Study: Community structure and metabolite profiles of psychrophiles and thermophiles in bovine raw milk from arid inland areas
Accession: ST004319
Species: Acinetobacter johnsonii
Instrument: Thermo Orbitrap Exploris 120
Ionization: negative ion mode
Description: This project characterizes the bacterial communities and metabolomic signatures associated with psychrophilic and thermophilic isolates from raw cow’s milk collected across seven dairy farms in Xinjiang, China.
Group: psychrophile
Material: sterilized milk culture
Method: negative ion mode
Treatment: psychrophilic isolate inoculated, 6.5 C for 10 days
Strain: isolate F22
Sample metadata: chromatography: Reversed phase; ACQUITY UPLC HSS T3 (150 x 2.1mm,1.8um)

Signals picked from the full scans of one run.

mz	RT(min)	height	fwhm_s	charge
533.3174	6.83	1.1e5	3	-
395.2288	6.84	1.2e5	4	-
682.5136	6.84	1.1e5	6	-
569.3708	6.84	1.1e5	3	-
606.4807	6.84	1.4e5	11	-
462.0996	6.84	1.4e5	13	-
625.3547	6.84	9.6e4	4	-
391.2529	6.85	1.4e5	16	-
735.4802	6.85	1.2e5	5	-
533.1400	6.85	1.7e5	3	-
909.1203	6.85	1.4e5	5	-
954.7457	6.85	1.6e5	2	-
595.3895	6.85	1.2e5	3	-
482.3346	6.86	1.7e5	14	-
721.2469	6.86	1.2e5	2	-
770.5787	6.86	1.6e5	20	-
618.3268	6.86	1.4e5	4	-
760.5227	6.86	1.4e5	4	-
694.6378	6.86	1.3e5	7	-
891.1744	6.86	1.3e5	7	-
594.3793	6.86	1.2e5	2	-
824.5812	6.86	1.1e5	1	-
132.8682	6.86	1.1e5	2	-
620.2785	6.86	9.0e4	3	-
700.5326	6.87	1.7e5	20	-
207.0516	6.87	1.3e5	4	-
885.6859	6.87	1.0e5	2	-
582.8834	6.87	1.6e5	7	-
533.2290	6.87	1.4e5	11	-
688.5676	6.88	1.5e5	12	-
771.0996	6.88	1.5e5	4	-
700.1704	6.88	1.4e5	5	-
410.2476	6.88	1.3e5	5	-
272.9714	6.88	1.2e5	4	-
938.5380	6.88	9.8e4	3	-
405.0902	6.89	1.6e5	9	-
643.3683	6.89	1.5e5	4	-
981.7160	6.89	1.3e5	5	-
491.3848	6.89	9.4e4	3	-
794.5489	6.89	1.7e5	2	-
726.1577	6.89	1.4e5	5	-
744.5555	6.89	1.4e5	16	-
756.5591	6.89	1.4e5	5	-
849.5998	6.89	1.2e5	3	-
704.5266	6.89	1.1e5	3	-
685.4838	6.90	1.6e5	2	-
746.5089	6.90	1.4e5	3	-
816.4468	6.90	1.0e5	2	-
621.4623	6.91	1.5e5	5	-
931.6159	6.91	1.3e5	11	-
717.0826	6.91	1.1e5	3	-
705.5038	6.92	1.3e5	3	-
520.1784	6.92	1.2e5	1	-
371.2237	6.92	1.6e5	2	-
533.2289	6.92	1.1e5	3	-
284.2684	6.93	1.4e5	8	-
674.3987	6.93	1.4e5	12	-
717.6035	6.93	1.0e5	2	-
470.2147	6.94	1.4e5	10	-
683.5088	6.94	1.4e5	6	-
474.3767	6.94	1.4e5	9	-
767.5444	6.94	1.3e5	5	-
827.1633	6.94	1.1e5	3	-
812.3413	6.94	1.1e5	3	-
104.5276	6.94	1.1e5	1	-
735.9824	6.94	1.6e5	8	-
497.0757	6.94	1.6e5	13	-
710.4728	6.94	1.5e5	5	-
629.5199	6.94	1.5e5	5	-
311.1697	6.94	1.5e5	8	-
381.3381	6.94	1.4e5	21	-
955.1882	6.94	1.4e5	3	-
641.2010	6.94	1.4e5	11	-
347.0118	6.94	1.3e5	3	-
622.1934	6.94	1.2e5	2	-
756.5587	6.94	1.2e5	4	-
779.5692	6.94	1.1e5	2	-
112.9860	6.95	1.7e5	8	-
773.4080	6.95	1.6e5	6	-
606.4810	6.95	1.5e5	3	-
313.2757	6.95	1.4e5	9	-
870.5655	6.95	1.2e5	1	-
585.3310	6.95	1.7e5	21	-
545.4633	6.95	1.5e5	1	-
810.6153	6.95	1.2e5	4	-
834.5249	6.95	1.7e5	10	-
954.7489	6.95	1.5e5	6	-
410.2479	6.95	1.3e5	3	-
467.4485	6.95	1.2e5	8	-
368.9775	6.95	1.1e5	2	-
311.2602	6.96	1.7e5	5	-
410.2066	6.96	1.4e5	7	-
693.4755	6.96	1.4e5	2	-
396.3937	6.96	1.3e5	7	-
576.4764	6.96	1.3e5	2	-
685.4837	6.96	1.3e5	3	-
664.3075	6.96	1.0e5	2	-
719.3559	6.96	1.6e5	13	-
700.1709	6.96	1.2e5	4	-
731.4765	6.97	1.5e5	6	-
464.1279	6.97	1.5e5	12	-
698.3883	6.97	1.5e5	8	-
426.2013	6.97	1.2e5	2	-
671.0844	6.97	1.2e5	2	-
665.4691	6.97	1.7e5	2	-
468.2168	6.97	1.3e5	5	-
662.2794	6.98	1.1e5	5	-
740.4835	6.98	1.2e5	2	-
298.2477	6.99	1.1e5	2	-
256.2370	6.99	1.4e5	20	-
660.4928	7.00	1.6e5	3	-
482.3343	7.00	1.4e5	6	-
367.3589	7.00	1.4e5	1	-
930.5564	7.00	1.1e5	2	-
207.0515	7.00	1.1e5	3	-
514.2230	7.00	1.6e5	5	-
409.4062	7.00	1.5e5	9	-
932.5761	7.00	1.4e5	6	-
720.4923	7.00	1.4e5	12	-
649.0912	7.00	1.4e5	3	-
447.0844	7.00	1.3e5	18	-
927.6891	7.00	1.3e5	7	-
517.4312	7.00	1.2e5	6	-
701.1703	7.00	1.1e5	2	-
588.3300	7.01	1.3e5	2	-
816.4480	7.01	1.1e5	3	-
117.9333	7.01	9.9e4	3	-
643.3685	7.01	1.5e5	3	-
699.9824	7.01	1.3e5	2	-
508.3519	7.01	1.0e5	5	-
687.4640	7.01	1.0e5	1	-
497.2803	7.02	1.5e5	3	-
646.4752	7.02	1.5e5	4	-
467.4484	7.02	1.4e5	6	-
493.3391	7.02	1.4e5	5	-
213.9643	7.02	1.3e5	9	-
977.7393	7.02	1.2e5	3	-
575.1110	7.02	1.1e5	4	-
731.5451	7.02	1.0e5	1	-
827.1639	7.02	9.6e4	2	-
657.1224	7.02	1.6e5	1	-
405.0903	7.02	1.3e5	4	-
877.2181	7.02	1.2e5	3	-
563.2235	7.03	1.1e5	3	-
452.2770	7.03	1.5e5	4	-
812.3419	7.03	1.3e5	3	-
632.1725	7.04	1.4e5	5	-
693.4761	7.04	1.2e5	3	-
755.6974	7.04	1.1e5	3	-
778.5643	7.05	1.5e5	7	-
406.3079	7.05	1.4e5	24	-
716.1607	7.05	1.4e5	4	-
582.3816	7.05	1.4e5	7	-
543.3133	7.05	1.4e5	5	-
903.5287	7.05	1.1e5	6	-
763.1494	7.05	1.1e5	2	-
582.1430	7.05	1.0e5	2	-
674.3990	7.05	1.6e5	6	-
325.2183	7.05	1.5e5	2	-
887.5657	7.05	1.5e5	6	-
740.4835	7.05	1.3e5	3	-
735.9836	7.05	1.3e5	3	-
134.8657	7.05	1.1e5	3	-
746.5090	7.05	1.1e5	2	-
771.3934	7.06	1.6e5	11	-
285.2444	7.06	9.9e4	3	-
605.4076	7.06	9.7e4	2	-
835.6197	7.06	1.2e5	4	-
701.3460	7.06	1.1e5	2	-
680.6216	7.07	1.1e5	2	-
778.3938	7.07	1.0e5	4	-
662.1444	7.07	1.5e5	5	-
694.6383	7.07	1.5e5	8	-
930.5567	7.07	1.4e5	3	-
137.8923	7.07	1.5e5	13	-
213.9645	7.07	1.4e5	5	-
580.3662	7.08	1.6e5	2	-
588.5123	7.08	1.4e5	6	-
368.9774	7.08	1.6e5	13	-
161.9141	7.08	1.5e5	5	-
701.4173	7.08	1.3e5	3	-
879.2170	7.08	1.1e5	3	-
384.3573	7.10	1.6e5	27	-
927.6894	7.10	1.4e5	3	-
789.1728	7.10	1.3e5	1	-
520.1793	7.10	1.3e5	1	-
783.5931	7.10	1.2e5	3	-
220.1473	7.10	1.5e5	1	-
987.7638	7.10	1.5e5	3	-
640.2843	7.10	1.4e5	5	-
954.7484	7.10	1.4e5	6	-
884.6769	7.10	1.2e5	3	-
549.8598	7.11	1.6e5	2	-
931.6162	7.11	1.4e5	3	-
846.1109	7.11	1.3e5	4	-
439.2021	7.11	1.2e5	2	-
698.6320	7.11	1.1e5	3	-
705.5038	7.11	1.6e5	13	-
700.1706	7.11	1.4e5	10	-
446.2254	7.11	1.4e5	4	-
